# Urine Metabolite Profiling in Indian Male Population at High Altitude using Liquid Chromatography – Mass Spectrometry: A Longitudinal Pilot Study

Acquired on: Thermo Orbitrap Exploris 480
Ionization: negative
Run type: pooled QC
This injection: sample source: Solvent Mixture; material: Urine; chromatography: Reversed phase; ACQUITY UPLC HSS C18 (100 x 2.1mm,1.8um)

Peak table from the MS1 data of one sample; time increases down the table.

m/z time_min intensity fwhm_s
336.119 4.57 2.4e6 5
199.060 4.57 2.1e6 5
528.164 4.57 2.0e6 4
144.074 4.57 1.9e6 4
268.082 4.59 9.4e6 8
654.213 4.59 8.3e6 4
279.053 4.59 5.2e6 4
528.127 4.59 3.7e6 4
547.158 4.59 2.8e6 4
387.128 4.59 2.7e6 6
377.053 4.59 2.3e6 5
310.041 4.59 2.0e6 7
424.196 4.59 1.9e6 4
442.080 4.59 1.8e6 5
203.082 4.59 1.8e6 5
324.022 4.61 4.7e6 4
242.996 4.61 3.4e6 8
327.108 4.61 3.2e6 4
214.108 4.61 2.4e6 6
173.081 4.61 2.4e6 11
519.127 4.61 2.3e6 6
231.087 4.62 6.7e6 9
383.097 4.62 5.8e6 4
245.012 4.62 4.8e6 5
330.166 4.62 4.2e6 5
643.233 4.62 2.9e6 4
215.997 4.62 2.7e6 7
373.113 4.62 2.7e6 15
556.159 4.62 2.5e6 4
312.071 4.62 2.4e6 5
187.097 4.62 2.1e6 31
241.107 4.62 1.9e6 8
259.986 4.62 1.7e6 5
247.027 4.64 1.3e7 8
258.043 4.64 1.0e7 5
373.076 4.64 9.7e6 5
229.118 4.64 8.5e6 5
253.118 4.64 7.2e6 5
385.113 4.64 5.9e6 5
518.113 4.64 4.2e6 4
219.996 4.64 3.9e6 9
688.135 4.64 3.8e6 5
335.134 4.64 3.7e6 5
194.082 4.64 3.6e6 4
327.071 4.64 3.3e6 5
328.150 4.64 1.7e6 4
488.085 4.64 1.6e6 4
225.076 4.66 1.0e7 4
197.807 4.66 9.7e6 8
139.040 4.66 7.7e6 5
209.067 4.66 7.6e6 4
529.118 4.66 7.3e6 8
291.098 4.66 5.9e6 4
129.055 4.66 5.0e6 4
199.804 4.66 4.6e6 8
347.170 4.66 2.7e6 5
436.144 4.66 2.5e6 4
415.159 4.66 2.4e6 5
426.103 4.66 2.2e6 4
366.121 4.66 2.0e6 5
460.981 4.66 1.8e6 4
124.016 4.66 1.7e6 5
484.057 4.66 1.6e6 6
363.165 4.66 1.6e6 12
261.087 4.67 1.4e7 5
279.098 4.67 1.2e7 5
217.107 4.67 9.1e6 9
234.080 4.67 7.4e6 8
151.040 4.67 6.2e6 7
345.081 4.67 5.7e6 4
329.080 4.67 3.5e6 4
246.080 4.67 3.1e6 5
318.064 4.67 3.1e6 4
391.207 4.67 2.5e6 6
252.087 4.67 2.0e6 6
331.066 4.67 1.8e6 5
374.156 4.67 1.8e6 5
215.092 4.69 1.0e7 5
213.076 4.69 8.0e6 5
272.022 4.69 8.0e6 5
718.146 4.69 4.4e6 5
343.066 4.69 3.9e6 5
248.095 4.69 2.6e6 4
366.082 4.69 2.4e6 5
169.086 4.69 2.4e6 6
261.043 4.69 2.1e6 5
401.144 4.71 1.0e7 5
246.991 4.71 8.9e6 8
292.085 4.71 6.7e6 5
160.040 4.71 5.6e6 5
340.071 4.71 5.2e6 4
212.002 4.71 4.4e6 7
259.129 4.71 4.4e6 4
395.027 4.71 3.7e6 7
216.087 4.71 3.5e6 5
226.071 4.71 2.5e6 4
208.061 4.71 2.4e6 5
198.076 4.71 2.4e6 5
304.085 4.71 2.3e6 6
487.101 4.71 2.0e6 5
335.097 4.72 9.1e6 4
129.055 4.72 8.8e6 5
403.196 4.72 6.2e6 4
346.059 4.72 4.1e6 5
139.040 4.72 3.9e6 7
203.092 4.72 3.1e6 5
217.017 4.72 3.1e6 8
227.103 4.72 2.3e6 7
564.174 4.72 2.3e6 4
331.102 4.72 2.2e6 6
329.087 4.72 2.2e6 4
229.071 4.72 1.9e6 5
220.083 4.72 1.8e6 4
189.076 4.74 8.8e6 3
510.073 4.74 4.2e6 5
303.017 4.74 3.3e6 6
270.041 4.74 2.8e6 8
197.045 4.74 2.0e6 6
263.022 4.74 1.8e6 5
454.091 4.76 1.4e7 5
391.123 4.76 4.2e6 7
561.210 4.76 3.1e6 4
250.968 4.76 2.8e6 5
606.148 4.76 2.6e6 5
461.176 4.76 2.3e6 11
519.107 4.77 1.0e7 4
586.122 4.77 8.3e6 4
497.125 4.77 7.3e6 5
249.059 4.77 4.2e6 4
422.057 4.77 3.6e6 5
280.085 4.77 3.4e6 7
153.019 4.77 3.3e6 3
129.038 4.77 3.1e6 5
604.168 4.77 3.1e6 4
626.211 4.77 2.9e6 4
275.022 4.77 2.8e6 11
327.071 4.77 2.4e6 5
258.097 4.77 2.4e6 5
624.195 4.77 2.3e6 6
334.095 4.77 2.2e6 4
517.094 4.77 1.7e6 5
337.055 4.79 9.5e6 5
401.107 4.79 3.9e6 5
389.144 4.79 2.0e6 6
268.027 4.81 6.6e6 6
439.134 4.81 6.5e6 5
288.054 4.81 4.9e6 6
355.102 4.81 4.7e6 5
568.169 4.81 4.1e6 4
221.012 4.81 3.7e6 5
502.148 4.81 2.7e6 4
548.154 4.81 2.3e6 5
333.154 4.81 2.0e6 6
115.040 4.82 5.9e6 5
254.102 4.82 4.0e6 4
415.159 4.82 2.4e6 8
201.076 4.82 2.3e6 18
214.108 4.82 2.2e6 5
373.113 4.82 1.7e6 15
336.119 4.84 1.4e7 5
233.012 4.84 8.9e6 5
285.061 4.84 8.4e6 5
296.062 4.84 5.6e6 7
109.029 4.84 5.4e6 6
423.022 4.84 4.8e6 6
230.103 4.84 4.5e6 5
588.149 4.84 2.7e6 4
297.054 4.84 2.4e6 4
334.132 4.84 2.3e6 5
318.108 4.84 2.2e6 5
307.102 4.84 1.9e6 4
349.058 4.84 1.7e6 4
108.021 4.84 1.7e6 4
245.012 4.85 1.0e7 6
389.107 4.85 9.0e6 5
279.098 4.85 8.7e6 5
261.087 4.85 8.3e6 5
177.022 4.85 4.2e6 5
277.001 4.85 3.2e6 6
731.235 4.85 2.6e6 4
138.056 4.85 2.4e6 5
363.165 4.85 2.3e6 7
222.076 4.85 2.0e6 4
671.124 4.87 1.2e7 4
697.277 4.87 1.1e7 4
273.145 4.87 1.1e7 4
463.054 4.87 1.0e7 5
182.045 4.87 6.1e6 6
243.123 4.87 5.3e6 5
199.097 4.87 5.0e6 10
258.043 4.87 3.6e6 5
179.034 4.87 2.9e6 6
229.119 4.87 2.6e6 4
144.030 4.87 2.5e6 4
372.092 4.87 2.4e6 4
286.074 4.87 2.0e6 5
333.118 4.89 1.2e7 6
554.125 4.89 6.5e6 4
485.068 4.89 6.4e6 5
591.175 4.89 6.0e6 4
264.984 4.89 5.8e6 5
261.043 4.89 3.8e6 5
254.999 4.89 3.7e6 4
161.081 4.89 2.9e6 6
216.123 4.89 1.8e6 7
655.234 4.89 1.7e6 5
113.061 4.91 1.1e7 6
531.073 4.91 7.9e6 5
157.050 4.91 7.5e6 7
228.980 4.91 5.6e6 7
451.145 4.91 4.6e6 5
409.037 4.91 4.5e6 5
645.195 4.91 4.3e6 4
303.061 4.91 2.9e6 4
300.017 4.91 2.6e6 4
687.205 4.91 2.5e6 5
713.221 4.91 2.1e6 4
715.237 4.91 1.9e6 4
211.060 4.92 1.1e7 6
240.050 4.92 1.1e7 4
242.996 4.92 8.1e6 8
175.024 4.92 7.7e6 17
638.164 4.92 7.2e6 4
415.123 4.92 6.5e6 6
341.086 4.92 5.7e6 6
454.091 4.92 5.3e6 5
189.113 4.92 5.1e6 6
210.040 4.92 3.7e6 6
307.092 4.92 3.6e6 4
113.024 4.92 3.5e6 11
617.110 4.92 2.8e6 4
365.144 4.92 1.8e6 6
500.112 4.94 6.8e6 4
439.134 4.94 5.8e6 6
615.218 4.94 4.7e6 4
393.132 4.94 3.3e6 4
357.118 4.94 3.3e6 6
314.160 4.94 3.0e6 5
134.061 4.94 2.9e6 4
171.066 4.94 2.8e6 11
321.118 4.94 2.3e6 5
300.071 4.94 2.0e6 5
219.123 4.94 1.9e6 5
573.089 4.94 1.7e6 5
180.012 4.96 9.5e6 4
309.054 4.96 7.7e6 4
186.055 4.96 7.2e6 4
325.034 4.96 7.2e6 5
233.102 4.96 6.1e6 4
119.035 4.96 4.9e6 29
162.022 4.96 4.6e6 5
264.098 4.96 4.5e6 4
142.066 4.96 3.9e6 4
228.087 4.96 3.5e6 5
221.092 4.96 2.6e6 4
668.200 4.96 2.5e6 5
259.118 4.96 2.3e6 6
559.125 4.96 2.1e6 8
284.124 4.96 2.1e6 3
401.144 4.97 1.0e7 7
324.071 4.97 8.5e6 4
424.186 4.97 6.4e6 4
289.038 4.97 6.0e6 6
293.123 4.97 5.4e6 4
197.008 4.97 4.5e6 6
241.118 4.97 4.1e6 6
203.005 4.97 3.3e6 3
317.123 4.97 2.6e6 4
401.180 4.97 2.0e6 3
389.144 4.97 1.8e6 6
204.997 4.99 1.1e7 8
151.040 4.99 9.3e6 7
361.149 4.99 8.5e6 6
315.071 4.99 7.7e6 4
230.103 4.99 7.3e6 5
379.090 4.99 7.0e6 6
270.007 4.99 6.1e6 5
265.979 4.99 5.0e6 6
316.139 4.99 4.8e6 3
223.959 4.99 4.0e6 4
240.980 4.99 3.3e6 3
287.149 4.99 2.8e6 16
123.045 4.99 2.7e6 14
262.986 4.99 2.7e6 5
367.102 4.99 2.7e6 4
204.001 4.99 2.4e6 7
217.017 4.99 2.0e6 3
407.217 4.99 1.8e6 4
178.018 4.99 1.8e6 3
378.147 4.99 1.7e6 11
252.087 5.01 1.4e7 4
382.076 5.01 8.8e6 4
313.055 5.01 6.5e6 4
417.139 5.01 5.0e6 6
216.980 5.01 3.6e6 4
333.154 5.01 3.1e6 4
386.108 5.01 3.1e6 3
251.012 5.02 1.1e7 6
132.045 5.02 9.5e6 6
291.053 5.02 9.0e6 6
179.048 5.02 8.1e6 7
215.092 5.02 6.6e6 15
595.085 5.02 5.2e6 5
385.112 5.02 4.6e6 9
326.033 5.02 4.1e6 5
421.170 5.02 3.5e6 8
630.147 5.02 3.3e6 7
160.040 5.02 3.2e6 6
560.106 5.04 1.2e7 4
212.998 5.04 9.0e6 7
226.390 5.04 8.0e6 5
373.076 5.04 5.4e6 4
590.153 5.04 5.2e6 10
293.113 5.04 4.3e6 5
258.007 5.04 4.0e6 5
194.045 5.04 3.2e6 7
348.111 5.04 3.1e6 9
283.986 5.04 2.7e6 10
598.121 5.04 2.7e6 5
228.050 5.04 2.2e6 4
148.040 5.04 2.0e6 6
647.138 5.05 5.4e6 5
274.986 5.05 4.8e6 7
189.076 5.05 4.7e6 7
413.041 5.05 3.1e6 7
214.027 5.05 2.6e6 6
252.983 5.05 2.2e6 10
634.179 5.05 2.0e6 7
292.085 5.05 1.7e6 7
291.958 5.07 1.1e7 9
248.095 5.07 1.1e7 4
470.068 5.07 8.9e6 9
655.046 5.07 8.5e6 8
446.992 5.07 8.0e6 12
616.204 5.07 6.5e6 4
403.196 5.07 4.4e6 5
212.014 5.07 2.6e6 6
636.221 5.07 2.2e6 3
257.102 5.07 2.2e6 15
700.103 5.07 2.0e6 9
300.054 5.07 1.7e6 4
216.001 5.07 1.6e6 4
670.172 5.09 1.4e7 4
521.085 5.09 8.0e6 6
181.050 5.09 5.0e6 8
543.037 5.09 3.4e6 5
442.037 5.09 3.3e6 7
326.087 5.09 2.9e6 4
658.179 5.09 2.8e6 10
216.123 5.09 1.6e6 5
591.156 5.09 1.6e6 8
341.086 5.10 1.3e7 5
399.092 5.10 1.2e7 4
612.101 5.10 1.0e7 4
554.095 5.10 9.8e6 5
172.097 5.10 4.8e6 4
229.017 5.10 3.1e6 6
572.142 5.10 2.6e6 9
139.040 5.10 2.5e6 4
119.050 5.10 1.6e6 4
345.154 5.12 1.1e7 5
568.111 5.12 7.8e6 9
672.073 5.12 7.8e6 8
243.991 5.12 7.6e6 10
558.163 5.12 7.3e6 4
256.975 5.12 6.9e6 5
334.132 5.12 6.2e6 6
286.074 5.12 5.6e6 4
574.158 5.12 4.2e6 9
660.195 5.12 3.6e6 9
129.055 5.12 3.3e6 8
729.127 5.12 3.3e6 4
367.066 5.12 2.9e6 3
756.129 5.12 2.8e6 4
632.163 5.12 2.8e6 7
638.019 5.12 2.1e6 9
602.116 5.12 1.8e6 5
239.103 5.12 1.7e6 4
569.106 5.13 1.4e7 5
197.807 5.13 1.3e7 3
356.097 5.13 1.1e7 6
303.109 5.13 1.0e7 5
620.157 5.13 8.6e6 4
179.034 5.13 8.2e6 7
407.148 5.13 7.3e6 4
614.153 5.13 6.9e6 10
197.986 5.13 6.1e6 7
246.991 5.13 5.4e6 8
652.143 5.13 4.6e6 7
628.132 5.13 4.5e6 6
333.154 5.13 3.9e6 4
543.120 5.13 3.5e6 3
576.174 5.13 2.8e6 7
391.159 5.13 2.5e6 6
574.122 5.13 2.3e6 4
618.185 5.13 2.1e6 9
570.126 5.13 2.0e6 8
187.097 5.13 1.8e6 8
545.088 5.13 1.7e6 4
338.891 5.13 1.6e6 7
